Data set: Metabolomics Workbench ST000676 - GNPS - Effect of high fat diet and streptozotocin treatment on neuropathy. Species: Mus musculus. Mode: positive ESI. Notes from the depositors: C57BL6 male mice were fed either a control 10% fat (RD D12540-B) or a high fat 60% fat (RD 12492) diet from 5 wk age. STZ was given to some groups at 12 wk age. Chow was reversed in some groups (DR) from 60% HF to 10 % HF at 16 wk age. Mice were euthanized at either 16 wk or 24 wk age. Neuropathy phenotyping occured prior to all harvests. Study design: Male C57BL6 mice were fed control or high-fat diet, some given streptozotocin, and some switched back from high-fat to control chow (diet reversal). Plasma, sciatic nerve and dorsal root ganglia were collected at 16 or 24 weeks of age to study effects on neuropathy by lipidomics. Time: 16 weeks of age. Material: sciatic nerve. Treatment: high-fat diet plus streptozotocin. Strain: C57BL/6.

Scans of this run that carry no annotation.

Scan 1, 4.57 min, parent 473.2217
strong (>30%): 417.1590 473.2220
medium (5-30%): 147.0206 165.0309 229.0026 305.0331 361.0956
weak (<5%): 147.1169 210.9894

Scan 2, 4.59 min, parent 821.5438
strong (>30%): 568.3422 786.5067
medium (5-30%): 219.1750 350.1696 384.1537 431.2163 431.3807 786.5634 804.5090 804.5290

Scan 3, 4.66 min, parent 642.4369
strong (>30%): 625.3185 625.4068 642.4331
medium (5-30%): 119.0850 239.2359 385.2916 487.3376 505.3490 513.1971
weak (<5%): 569.2704

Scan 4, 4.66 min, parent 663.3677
strong (>30%): 663.3614
medium (5-30%): 565.2385 621.3058 622.2994
weak (<5%): 59.0623 223.0525 509.2028 605.3112 607.4050 622.3218

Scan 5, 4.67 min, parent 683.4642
strong (>30%): 623.3160 683.4593
medium (5-30%): 510.1899 511.1911 566.2491 567.2499 622.3110
weak (<5%): 509.1837 621.3126

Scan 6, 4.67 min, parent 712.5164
strong (>30%): 712.5095
medium (5-30%): 88.1128 644.2993 694.3758
weak (<5%): 88.0812 89.1185 597.5059 685.2519 694.3432 695.4369

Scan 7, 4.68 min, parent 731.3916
strong (>30%): 111.0901 731.3939
medium (5-30%): 184.0724
weak (<5%): 339.2694 339.2912 340.2980 621.2984 643.2920 644.2848 713.5558

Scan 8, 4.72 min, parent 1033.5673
strong (>30%): 413.2652 643.2912 1033.5680

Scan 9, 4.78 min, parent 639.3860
strong (>30%): 566.2508 622.3137
medium (5-30%): 335.1779 336.1813 453.1229 454.1269 509.1854 510.1886 565.2486 621.3112

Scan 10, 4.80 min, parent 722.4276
strong (>30%): 621.3113 722.4261
medium (5-30%): 102.1289
weak (<5%): 101.1082 509.1859 565.2493

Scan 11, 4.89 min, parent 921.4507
strong (>30%): 643.2898 921.4454
medium (5-30%): 301.1406

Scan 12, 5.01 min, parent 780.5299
strong (>30%): 682.5627 780.5394
medium (5-30%): 700.5768 720.3039
weak (<5%): 184.0730 264.2722 520.5149 573.4974 720.2578 763.5268

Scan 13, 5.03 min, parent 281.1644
strong (>30%): 149.0224 150.0266 151.0275
medium (5-30%): 206.0883 207.0928 281.1659
weak (<5%): 121.0285 122.0310 123.0352 205.0873

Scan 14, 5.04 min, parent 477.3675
strong (>30%): 59.0619 279.1203 417.1586
medium (5-30%): 159.0809 271.2036 305.0317 335.1692 335.1888 381.3606 399.3632

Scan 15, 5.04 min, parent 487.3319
strong (>30%): 375.2063 417.1559 487.3261
medium (5-30%): 97.0787 147.0234 147.1167 209.0770 263.0810 361.1029 431.2730

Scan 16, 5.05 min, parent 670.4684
strong (>30%): 519.3669 653.4436 670.4734
medium (5-30%): 119.0846 239.2376 385.3004 501.3583
weak (<5%): 135.0809 251.1401 367.2791

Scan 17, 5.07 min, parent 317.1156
strong (>30%): 317.1151
medium (5-30%): 256.9627
weak (<5%): 59.0650 102.0914 128.9538 154.9320 233.1528 238.8705 282.2344 282.2427

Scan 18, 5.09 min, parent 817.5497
strong (>30%): 688.3908 817.5428
medium (5-30%): 163.1099 219.1731 576.2695 632.3323 744.4581 800.5188
weak (<5%): 470.2354 526.2946

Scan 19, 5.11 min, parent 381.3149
strong (>30%): 245.2267 381.3100
medium (5-30%): 102.1277 103.1297 133.0978 173.0969
weak (<5%): 103.0865 133.1075 147.1142 260.9221

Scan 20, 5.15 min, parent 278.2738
strong (>30%): 149.0220
medium (5-30%): 98.9765 121.0296 158.0097 205.0836 218.0692
weak (<5%): 201.0465 218.0231 243.1420 261.2418

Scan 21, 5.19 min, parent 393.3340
strong (>30%): 149.0219 150.0257 151.0273 393.3305
medium (5-30%): 71.0868 167.0321 168.0351 169.0376 280.1573 281.1721

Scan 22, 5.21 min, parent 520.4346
strong (>30%): 88.1119 520.4374
medium (5-30%): 177.1064 351.2859 503.2941 503.3145 503.3670
weak (<5%): 133.0855 155.1213 460.2494

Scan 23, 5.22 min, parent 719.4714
strong (>30%): 184.0739 219.1744 604.5380 702.4521 719.4786
medium (5-30%): 301.1414 441.2951 496.2773 578.5084 616.3895

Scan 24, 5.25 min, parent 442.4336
strong (>30%): 59.0631 425.3492 425.3979 442.4355
medium (5-30%): 102.1274 323.2269 393.3908
weak (<5%): 88.1198 132.0784 149.0210

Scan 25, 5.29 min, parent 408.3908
strong (>30%): 149.0233 391.2853 408.3944
medium (5-30%): 113.1339 167.0351 279.1605 391.3669
weak (<5%): 121.0299 261.1476 320.2931

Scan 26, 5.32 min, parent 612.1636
strong (>30%): 223.0592 281.0497 297.0784 355.0696 612.1609
medium (5-30%): 186.0715 207.0322 299.0656 373.0667 595.1412

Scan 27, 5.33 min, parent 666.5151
strong (>30%): 608.4638 621.3380
medium (5-30%): 666.5176
weak (<5%): 184.0729 590.4569

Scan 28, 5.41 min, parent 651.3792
strong (>30%): 651.3809
medium (5-30%): 159.0785 215.1441 253.1229 539.2542 595.3203
weak (<5%): 184.0723 231.0772 261.1124 271.2136

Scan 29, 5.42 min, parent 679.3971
strong (>30%): 184.0726
medium (5-30%): 59.0625 185.0755
weak (<5%): 621.3461 677.3398

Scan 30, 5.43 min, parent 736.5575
strong (>30%): 678.5062
medium (5-30%): 184.0721 595.4719
weak (<5%): 719.5414

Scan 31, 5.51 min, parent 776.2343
strong (>30%): 776.2266
medium (5-30%): 281.0475 341.0144 355.0690 371.0992 429.0835 445.1149 503.1016 741.1880
weak (<5%): 297.0811

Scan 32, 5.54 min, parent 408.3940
strong (>30%): 149.0228 391.2844 408.3951
medium (5-30%): 167.0314 279.1575 320.2993
weak (<5%): 334.3101 337.3149 391.3398 391.3698

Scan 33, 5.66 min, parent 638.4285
strong (>30%): 621.3102 638.4294
medium (5-30%): 88.1130 453.1211 509.1861 565.2495
weak (<5%): 223.0474 271.2040 279.1158 335.1797

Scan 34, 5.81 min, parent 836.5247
strong (>30%): 651.5326
medium (5-30%): 695.5020

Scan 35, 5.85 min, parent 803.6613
strong (>30%): 803.6551
medium (5-30%): 184.0721 219.1721 220.1762 413.2651 641.6259 786.5320
weak (<5%): 221.1806 620.4762 623.6134

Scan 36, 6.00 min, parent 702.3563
strong (>30%): 184.0714 561.4882
medium (5-30%): 308.2911 313.2758 339.2862 364.2550 604.5301 684.5524 684.5839 685.5187

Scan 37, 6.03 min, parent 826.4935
strong (>30%): 826.5045
medium (5-30%): 457.1999 603.5322 627.5330 641.5479 739.4569 808.6660
weak (<5%): 544.2358 646.6110 768.5472

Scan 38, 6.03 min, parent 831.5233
strong (>30%): 184.0723 603.5336 627.5309
medium (5-30%): 185.0754 341.3058 604.5353 651.5328 763.4594 787.4554
weak (<5%): 739.4523

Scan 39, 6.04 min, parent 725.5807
strong (>30%): 542.4918 666.4841
weak (<5%): 450.2991 478.3259 545.5168 627.5336 723.2432

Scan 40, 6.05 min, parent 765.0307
strong (>30%): 623.5009 624.5052
medium (5-30%): 337.2733 706.5340 765.0278
weak (<5%): 184.0729 338.2766 579.5235 603.5309 707.5365

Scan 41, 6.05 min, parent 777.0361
strong (>30%): 591.5334 592.5376
medium (5-30%): 184.0733 627.5277 777.0289
weak (<5%): 603.5337 635.4998 636.5054

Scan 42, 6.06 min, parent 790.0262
strong (>30%): 604.5361 605.5419
medium (5-30%): 603.5340
weak (<5%): 648.5054

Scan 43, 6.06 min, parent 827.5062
strong (>30%): 627.5352 628.5381 642.5524 740.4625
medium (5-30%): 184.0729 457.1978 458.2044 603.5341 604.5363 809.6667

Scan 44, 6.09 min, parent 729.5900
strong (>30%): 184.0732 729.5821
medium (5-30%): 546.4571 670.4495 711.5790
weak (<5%): 125.0002 146.9815 524.4750 669.4441 727.2606

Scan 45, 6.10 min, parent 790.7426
strong (>30%): 605.5424
medium (5-30%): 184.0733 369.3535 404.3884 603.5370 604.5358 649.5187 732.5504

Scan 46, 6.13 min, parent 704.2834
strong (>30%): 184.0730
medium (5-30%): 185.0756
weak (<5%): 124.9991 282.2840 563.4946 686.5584

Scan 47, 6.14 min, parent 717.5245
strong (>30%): 184.0733 706.5363
medium (5-30%): 185.0763 669.4526 682.5631 700.5659
weak (<5%): 520.5062 576.5073 682.5910 707.5417

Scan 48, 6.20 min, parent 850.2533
strong (>30%): 665.5469 732.5511 850.2487
medium (5-30%): 341.0160 355.0732 371.1000 429.0882 445.1205 763.4488 815.2079

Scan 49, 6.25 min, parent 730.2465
strong (>30%): 184.0732
medium (5-30%): 185.0765 589.5134
weak (<5%): 124.9996 308.2929 550.5154 588.5105 712.5478 712.5745

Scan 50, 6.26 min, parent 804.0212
strong (>30%): 184.0721 604.5464 604.5953 618.5613 619.5349 619.5681 621.4778 641.6189 745.4796 783.5865

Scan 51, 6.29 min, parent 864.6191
strong (>30%): 806.5695
medium (5-30%): 184.0735 679.5651

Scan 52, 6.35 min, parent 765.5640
strong (>30%): 624.5041
medium (5-30%): 623.5020

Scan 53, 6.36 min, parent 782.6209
strong (>30%): 184.0727
medium (5-30%): 124.9999 184.9623 496.3381 780.0725
weak (<5%): 86.0980 184.8557 185.1680 478.3287 526.3276

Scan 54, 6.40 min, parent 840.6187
strong (>30%): 655.5646 699.5339 782.5684
weak (<5%): 184.0734

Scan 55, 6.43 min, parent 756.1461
strong (>30%): 184.0730 576.5393 738.5809
medium (5-30%): 262.2551 550.4838 558.5245 572.4526 695.4640 737.5934 754.5412

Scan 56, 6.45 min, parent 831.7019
strong (>30%): 831.6901
medium (5-30%): 184.0727 648.5009 772.4947
weak (<5%): 605.5501 633.6393 647.4929 651.6586 669.6506 758.5679

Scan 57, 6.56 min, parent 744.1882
strong (>30%): 602.5225 603.5265 726.5878
medium (5-30%): 264.2679 546.5244 564.5351 601.5178

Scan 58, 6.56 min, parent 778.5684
strong (>30%): 637.5192 778.5596
medium (5-30%): 184.0728 598.5516 720.5541 760.6102
weak (<5%): 262.2546 605.5560 625.5258 720.5840

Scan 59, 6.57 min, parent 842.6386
strong (>30%): 657.5795 784.5838
medium (5-30%): 184.0731

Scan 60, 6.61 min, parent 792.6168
strong (>30%): 184.0728 607.5560 651.5330
medium (5-30%): 605.5457 606.5491 734.5659

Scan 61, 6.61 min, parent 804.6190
strong (>30%): 746.5640
medium (5-30%): 184.0733 605.5489
weak (<5%): 619.5572

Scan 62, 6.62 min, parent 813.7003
strong (>30%): 184.0729 628.5348
medium (5-30%): 207.9985 627.5261 753.5708 753.5986
weak (<5%): 185.0745 341.3085 342.3086 754.5052

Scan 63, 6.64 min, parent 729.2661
strong (>30%): 264.2653 548.5346 549.5383 566.5421 567.5475 710.5895 711.5952
medium (5-30%): 265.2762 530.5283 550.5527

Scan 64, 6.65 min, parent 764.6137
strong (>30%): 764.6097
medium (5-30%): 184.0739 623.5057
weak (<5%): 579.5278 601.5144 649.5318 706.5342 721.4540 721.4968 729.5973

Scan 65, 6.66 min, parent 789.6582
strong (>30%): 604.5382 731.6058
medium (5-30%): 184.0731 603.5394
weak (<5%): 605.5496 730.4866

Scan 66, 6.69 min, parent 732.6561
strong (>30%): 184.0727 185.0756
medium (5-30%): 124.9997 591.5253 714.5981 730.2706
weak (<5%): 86.0976

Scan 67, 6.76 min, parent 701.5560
strong (>30%): 311.2581 312.2618 313.2733 390.2768 391.2796 560.5118
medium (5-30%): 314.2773 340.2929 388.2607 389.2632

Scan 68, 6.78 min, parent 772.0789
strong (>30%): 184.0727 575.5024 753.6108 760.5881 761.5880
medium (5-30%): 313.2738 337.2742 573.5420 591.5516 772.0694

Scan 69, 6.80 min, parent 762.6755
strong (>30%): 184.0730 185.0758 186.0776
medium (5-30%): 125.0001 760.1614
weak (<5%): 86.0975 497.3455 498.3460

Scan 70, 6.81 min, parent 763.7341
strong (>30%): 184.0731 185.0760 186.0774
medium (5-30%): 187.0807 761.1555
weak (<5%): 124.9996

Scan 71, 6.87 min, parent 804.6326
strong (>30%): 605.5494 619.5657 786.6173
medium (5-30%): 184.0720 264.2659 577.5204 624.5703
weak (<5%): 663.5435 689.6270 744.6058

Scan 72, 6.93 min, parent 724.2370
strong (>30%): 577.5202 583.5095
medium (5-30%): 337.2661 339.2909 361.2768 361.2944 364.2720 579.5124 581.5511 583.5286

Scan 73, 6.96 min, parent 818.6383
strong (>30%): 633.5807 677.5502 760.5859
medium (5-30%): 184.0731

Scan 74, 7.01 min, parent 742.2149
strong (>30%): 562.5500 601.5154 627.5267 724.6017 725.5294
medium (5-30%): 184.0690 264.2765 580.5840 603.5399 724.6430

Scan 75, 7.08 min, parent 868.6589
strong (>30%): 683.5939 810.5976
medium (5-30%): 184.0719

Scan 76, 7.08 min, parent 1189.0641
strong (>30%): 1120.3541 1183.3824 1183.7189
medium (5-30%): 1050.1937 1087.3325 1120.6926 1173.2574 1177.7067 1184.0520 1189.0532

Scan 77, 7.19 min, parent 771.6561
strong (>30%): 184.0732 630.5525
medium (5-30%): 185.0762 629.5515 754.6135 769.1583

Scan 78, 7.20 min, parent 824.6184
strong (>30%): 824.6253
medium (5-30%): 184.0736 626.5909 644.5958 662.6076 806.6513
weak (<5%): 262.0521 264.2666 627.5532 807.6661

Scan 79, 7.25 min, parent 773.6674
strong (>30%): 575.5587 593.5699 755.6229
medium (5-30%): 264.2685 265.2715 563.5598 574.5582 592.5664
weak (<5%): 184.0724 611.5787

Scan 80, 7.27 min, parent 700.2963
strong (>30%): 311.2539 313.2766 339.2946 364.2693 388.2697 390.2791 559.4963
medium (5-30%): 309.2297 585.4926 682.5765

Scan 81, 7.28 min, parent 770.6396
strong (>30%): 184.0731 629.5502
medium (5-30%): 504.3448 768.1461
weak (<5%): 125.0000 506.3602

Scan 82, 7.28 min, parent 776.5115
strong (>30%): 385.2737 392.2927 635.5392
medium (5-30%): 184.0731 307.2995 508.2825 758.5446
weak (<5%): 294.3152 466.3293 774.0790

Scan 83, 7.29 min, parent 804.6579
strong (>30%): 746.6060
medium (5-30%): 184.0735 417.3365 663.5681
weak (<5%): 388.2612

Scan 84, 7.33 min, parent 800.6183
strong (>30%): 800.6217
medium (5-30%): 184.0728 337.2735 341.3038 603.5344 620.5891 621.5446 782.6403
weak (<5%): 602.5788 638.6029

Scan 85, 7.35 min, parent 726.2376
strong (>30%): 337.2735 339.2913 388.2647 390.2716 585.5190
medium (5-30%): 189.1669 339.3172 462.2885 585.5517 587.5446

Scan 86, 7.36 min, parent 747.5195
strong (>30%): 184.0738 606.5535
medium (5-30%): 185.0768
weak (<5%): 605.5524 745.2176

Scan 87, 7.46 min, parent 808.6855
strong (>30%): 628.6020 790.6544
medium (5-30%): 264.2686 610.5916 646.6130
weak (<5%): 262.2527 282.2791 612.6046

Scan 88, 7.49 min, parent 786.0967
strong (>30%): 184.0727 768.6315
medium (5-30%): 588.5709 606.5800 767.6454
weak (<5%): 124.9996 264.2673 605.5980

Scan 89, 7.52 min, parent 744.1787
strong (>30%): 603.5333
medium (5-30%): 184.0699 339.3015 340.2839 340.3151 404.3016 602.5768 605.5485 628.5302
weak (<5%): 339.2705

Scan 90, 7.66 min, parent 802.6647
strong (>30%): 605.5491 622.6066 623.5626 640.6211 784.6560
medium (5-30%): 184.0735 339.2894 341.3050 367.3208 604.5959

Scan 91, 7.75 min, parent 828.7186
strong (>30%): 648.6207 810.6726
medium (5-30%): 264.2691 265.2719 629.6038 630.6091 647.6158 666.6364
weak (<5%): 618.6078 768.5245

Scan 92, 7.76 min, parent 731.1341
strong (>30%): 339.2887 392.2920
medium (5-30%): 294.3155 307.2990 340.2931 393.2959 462.2978 589.5552 590.5587
weak (<5%): 712.5639

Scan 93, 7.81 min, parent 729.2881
strong (>30%): 339.2883 340.2908 391.2781 392.2899 588.5364
medium (5-30%): 390.2789 391.2981 462.3019 588.5645 589.5520

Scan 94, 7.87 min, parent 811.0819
strong (>30%): 630.6169 792.6689
medium (5-30%): 264.2681 612.6072 631.6215 648.6285 793.6725
weak (<5%): 282.2792 600.6064 614.6223

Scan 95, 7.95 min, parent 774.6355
strong (>30%): 633.5802 774.6287
medium (5-30%): 184.0733

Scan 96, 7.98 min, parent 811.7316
strong (>30%): 631.6205 793.6722
medium (5-30%): 264.2682 265.2718 613.6104 630.6178 649.6310
weak (<5%): 184.0727 612.6066 615.6262

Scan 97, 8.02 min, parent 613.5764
strong (>30%): 578.5201
medium (5-30%): 313.2722 314.2772 339.2884 340.2912 596.5317
weak (<5%): 577.5156

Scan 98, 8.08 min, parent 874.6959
strong (>30%): 689.6431 816.6476
medium (5-30%): 184.0728

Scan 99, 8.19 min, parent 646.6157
strong (>30%): 628.6031 629.5518 646.6109
medium (5-30%): 262.2529 264.2681 269.2256 287.2389 361.2795 610.5857 611.5480

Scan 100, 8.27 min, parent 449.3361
strong (>30%): 59.0635 449.3388
weak (<5%): 431.8886

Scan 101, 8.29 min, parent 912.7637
strong (>30%): 912.7578
medium (5-30%): 836.6962 854.6579 854.7019
weak (<5%): 184.0720 674.6393 811.6661 811.6882 813.6951 868.6621

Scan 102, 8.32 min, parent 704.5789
strong (>30%): 704.5748
medium (5-30%): 405.2999 407.3132 409.3312 599.4998
weak (<5%): 184.0741 261.2276 669.5392 687.5476 687.5790

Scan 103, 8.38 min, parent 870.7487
strong (>30%): 794.6845 870.7426
medium (5-30%): 632.6326 812.6956
weak (<5%): 59.0632 184.0724 264.2680 614.6212 650.6398 867.9689

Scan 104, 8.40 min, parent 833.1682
strong (>30%): 184.0720 833.1678
medium (5-30%): 185.0751 650.6428 652.6565 668.6562 669.6737 670.6575 831.6612
weak (<5%): 651.6426

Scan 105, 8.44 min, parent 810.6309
strong (>30%): 810.6343
medium (5-30%): 392.2919 419.3506 630.6162 669.6156 792.6663
weak (<5%): 264.2673 390.2776 421.3681 648.6283

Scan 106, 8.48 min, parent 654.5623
strong (>30%): 654.5602
medium (5-30%): 355.2826 381.3008 383.3130 409.3282 549.4849 577.5216 636.6511
weak (<5%): 618.6501 637.3058

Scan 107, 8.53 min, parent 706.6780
strong (>30%): 184.0741 407.3167 409.3326 435.3445 573.4827 601.5212
medium (5-30%): 263.2345 689.5557 689.5737 706.6724

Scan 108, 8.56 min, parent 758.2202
strong (>30%): 758.2191
medium (5-30%): 281.0507 415.0359 429.0864 503.1086
weak (<5%): 221.0831 339.2915 341.0205 355.0681 392.2959

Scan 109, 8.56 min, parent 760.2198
strong (>30%): 184.0727 760.2205
weak (<5%): 281.0394 282.0491 343.0194 429.0865 503.0938 504.1053 505.1078 618.5982

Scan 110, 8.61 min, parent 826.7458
strong (>30%): 646.6484 808.7000
medium (5-30%): 264.2684 628.6385 664.6576
weak (<5%): 282.2791 630.6499

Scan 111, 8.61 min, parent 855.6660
strong (>30%): 714.6440 844.6779 855.6688
medium (5-30%): 184.0731
weak (<5%): 683.5958 713.6411 807.5838 845.6808

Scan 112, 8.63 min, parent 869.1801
strong (>30%): 184.0731 685.6002 809.5925 844.6787 845.6829 866.6600 867.6655 869.1758
medium (5-30%): 684.6050 808.5937

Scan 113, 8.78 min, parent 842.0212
strong (>30%): 661.6681 823.7225
medium (5-30%): 184.0727 264.2687 265.2715 643.6587 660.6639 679.6801
weak (<5%): 292.2999 293.3048

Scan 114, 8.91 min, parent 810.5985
strong (>30%): 792.6669 810.5972
medium (5-30%): 264.2686 630.6163
weak (<5%): 184.0718 252.2699 612.6040 627.5267 648.6335 751.5250

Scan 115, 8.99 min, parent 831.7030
strong (>30%): 690.6452
medium (5-30%): 689.6427

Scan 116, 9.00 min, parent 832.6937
strong (>30%): 691.6493
medium (5-30%): 689.6412 690.6473
weak (<5%): 184.0723

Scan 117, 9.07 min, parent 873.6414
strong (>30%): 184.0729 185.0755 870.9274
medium (5-30%): 125.0001 609.4673

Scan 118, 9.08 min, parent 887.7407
strong (>30%): 690.6474 887.7359
medium (5-30%): 339.2900 340.2935 425.4005 426.4024 689.6450 708.6573
weak (<5%): 590.4907 873.7103
